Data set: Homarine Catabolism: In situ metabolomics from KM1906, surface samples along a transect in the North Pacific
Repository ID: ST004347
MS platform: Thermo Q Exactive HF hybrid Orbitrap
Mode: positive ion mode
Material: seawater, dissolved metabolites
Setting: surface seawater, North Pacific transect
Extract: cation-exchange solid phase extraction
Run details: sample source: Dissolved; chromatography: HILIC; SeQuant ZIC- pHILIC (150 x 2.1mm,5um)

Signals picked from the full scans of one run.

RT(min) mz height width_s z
3.07 105.070 1.8e4 28 -
3.07 227.502 1.7e4 11 -
3.07 153.127 1.5e4 11 -
3.09 218.211 2.0e4 52 -
3.11 162.055 1.7e4 10 -
3.11 202.108 1.6e4 18 -
3.11 139.075 1.5e4 8 -
3.12 156.044 1.9e4 29 -
3.12 212.165 1.6e4 33 -
3.12 215.164 1.5e4 11 -
3.14 160.097 2.2e4 48 -
3.14 356.280 2.1e4 34 -
3.14 330.264 1.6e4 30 -
3.14 172.133 1.6e4 18 -
3.15 153.066 1.8e4 11 -
3.15 432.238 1.6e4 14 -
3.15 166.144 1.6e4 5 -
3.15 556.843 1.6e4 11 -
3.15 204.123 1.5e4 22 -
3.17 186.185 2.1e4 57 -
3.23 334.310 1.7e4 25 -
3.23 86.084 1.6e4 15 -
3.25 469.939 1.7e4 19 -
3.25 153.127 1.7e4 8 -
3.25 106.066 1.6e4 16 -
3.26 216.095 2.5e4 20 -
3.28 186.066 3.0e4 35 -
3.28 228.123 1.6e4 12 -
3.29 151.050 2.0e4 26 -
3.29 153.077 1.8e4 24 -
3.31 148.051 2.2e4 29 -
3.31 143.082 1.5e4 15 -
3.32 126.055 2.1e4 5 -
3.32 278.212 1.6e4 18 -
3.34 113.071 2.6e4 29 -
3.36 300.885 1.6e4 18 -
3.37 140.126 5.3e4 237 -
3.37 160.133 2.0e4 75 -
3.39 314.147 2.6e4 69 -
3.39 128.082 1.7e4 28 -
3.40 394.353 1.8e4 10 -
3.40 152.128 1.6e4 62 -
3.42 162.066 1.6e4 50 -
3.44 175.953 2.1e4 21 -
3.44 173.955 2.0e4 19 -
3.45 338.056 2.0e4 92 -
3.45 264.160 1.6e4 16 -
3.45 209.154 1.6e4 8 -
3.45 185.092 1.6e4 18 -
3.47 130.006 3.5e4 22 -
3.47 425.267 1.7e4 6 -
3.48 135.055 2.6e4 21 -
3.48 234.918 1.8e4 33 -
3.48 273.254 1.7e4 64 -
3.48 268.154 1.6e4 14 -
3.48 249.185 1.5e4 36 -
3.50 150.113 3.5e4 27 -
3.50 208.935 1.9e4 22 -
3.51 126.055 2.0e4 28 -
3.51 115.076 1.8e4 13 -
3.55 164.034 2.8e4 57 -
3.56 175.050 3.0e4 55 -
3.56 234.134 1.7e4 39 -
3.56 213.160 1.7e4 29 -
3.56 432.238 1.6e4 24 -
3.56 166.144 1.6e4 55 -
3.56 428.276 1.5e4 17 -
3.58 150.055 3.3e4 35 -
3.58 146.060 1.8e4 10 -
3.58 240.918 1.7e4 22 -
3.58 356.881 1.6e4 20 -
3.59 318.300 1.6e4 36 -
3.61 152.034 2.0e4 27 -
3.61 256.059 1.9e4 34 -
3.63 98.061 6.2e4 28 -
3.63 86.084 1.8e4 59 -
3.63 179.064 1.6e4 12 -
3.63 168.123 1.5e4 10 -
3.64 154.123 1.6e4 5 -
3.64 140.082 1.5e4 18 -
3.66 110.060 7.9e4 8 -
3.66 84.058 3.4e4 160 -
3.66 168.946 2.1e4 42 -
3.66 192.087 2.1e4 25 -
3.66 371.327 1.9e4 23 -
3.66 158.097 1.8e4 36 -
3.66 227.504 1.7e4 12 -
3.66 106.066 1.7e4 9 -
3.66 194.997 1.6e4 13 -
3.67 190.964 2.4e4 22 -
3.67 248.164 2.3e4 88 -
3.67 145.097 2.0e4 62 -
3.67 359.054 1.9e4 12 -
3.67 131.163 1.8e4 41 -
3.67 366.373 1.7e4 100 -
3.67 246.134 1.6e4 23 -
3.69 425.267 1.6e4 7 -
3.69 196.170 1.6e4 14 -
3.72 199.054 2.1e4 139 -
3.72 111.044 1.9e4 23 -
3.72 133.063 1.8e4 13 -
3.72 150.091 1.5e4 24 -
3.73 127.050 5.4e4 23 -
3.73 209.013 2.1e4 54 -
3.73 213.160 1.8e4 5 -
3.73 497.969 1.8e4 13 -
3.73 284.295 1.6e4 12 -
3.75 318.028 3.6e4 130 -
3.75 188.966 2.7e4 20 -
3.75 136.039 2.5e4 20 -
3.75 288.253 1.6e4 11 -
3.77 216.095 3.0e4 17 -
3.77 234.134 2.0e4 54 -
3.77 214.984 1.8e4 23 -
3.77 81.070 1.5e4 14 -
3.78 117.074 4.7e4 24 -
3.78 121.040 4.3e4 32 -
3.78 202.032 2.2e4 22 -
3.78 174.074 1.9e4 27 -
3.78 278.212 1.7e4 15 -
3.78 114.067 1.6e4 12 -
3.78 65.027 1.5e4 7 -
3.80 343.154 1.8e4 77 -
3.81 159.999 5.5e4 22 -
3.81 186.066 1.6e4 9 -
3.81 95.019 1.6e4 52 -
3.84 222.112 1.8e4 36 -
3.84 198.113 1.7e4 35 -
3.84 135.117 1.6e4 28 -
3.86 79.042 1.5e4 11 -
3.88 117.041 2.5e4 18 -
3.88 399.891 2.4e4 93 -
3.88 160.097 1.8e4 47 -
3.88 139.075 1.6e4 20 -
3.91 165.066 5.4e4 35 -
3.91 182.118 4.4e4 16 -
3.91 148.039 1.9e4 71 -
3.91 227.502 1.9e4 28 -
3.91 189.149 1.8e4 22 -
3.91 185.154 1.8e4 26 -
3.91 306.181 1.5e4 21 -
3.92 256.264 5.2e4 162 -
3.92 140.045 2.2e4 20 -
3.92 239.128 2.0e4 72 -
3.92 141.091 1.8e4 77 -
3.92 521.359 1.7e4 16 -
3.92 126.128 1.5e4 15 -
3.94 105.070 1.5e4 31 -
3.95 125.037 3.3e4 29 -
3.95 72.045 1.5e4 42 -
3.97 126.044 3.0e4 31 -
3.97 106.066 2.0e4 25 -
3.97 186.185 1.9e4 19 -
3.97 126.046 1.8e4 31 -
3.97 153.127 1.8e4 46 -
3.98 119.061 2.5e4 33 -
3.98 256.059 1.9e4 7 -
3.98 126.055 1.7e4 25 -
4.00 425.267 2.2e4 14 -
4.00 123.056 2.2e4 13 -
4.00 316.285 1.9e4 129 -
4.01 173.128 2.3e4 107 -
4.01 268.154 1.8e4 11 -
4.01 284.295 1.6e4 36 -
4.01 142.004 1.6e4 10 -
4.03 338.056 2.3e4 19 -
4.03 371.327 2.0e4 16 -
4.03 144.081 1.9e4 52 -
4.03 278.203 1.7e4 20 -
4.03 408.368 1.6e4 11 -
4.03 104.107 1.5e4 36 -
4.05 212.033 2.5e4 112 -
4.05 264.160 1.9e4 69 -
4.05 170.154 1.5e4 10 -
4.05 183.102 1.5e4 78 -
4.06 469.939 1.8e4 48 -
4.08 218.211 2.2e4 21 -
4.08 475.893 1.6e4 10 -
4.09 146.081 3.7e4 33 -
4.09 251.985 2.1e4 119 -
4.09 432.238 1.8e4 38 -
4.09 227.212 1.5e4 53 -
4.11 193.134 2.4e4 69 -
4.11 162.984 1.6e4 10 -
4.11 222.112 1.6e4 5 -
4.12 158.081 1.8e4 56 -
4.12 171.102 1.8e4 8 -
4.12 425.267 1.6e4 10 -
4.14 184.181 8.7e4 424 -
4.15 115.087 3.1e4 33 -
4.15 382.130 2.6e4 80 -
4.15 154.086 2.4e4 39 -
4.17 139.112 2.1e4 33 -
4.17 181.015 2.0e4 59 -
4.17 263.042 1.5e4 25 -
4.17 318.300 1.5e4 7 -
4.19 358.234 1.9e4 14 -
4.19 355.935 1.8e4 42 -
4.20 168.946 2.1e4 54 -
4.20 198.149 1.8e4 102 -
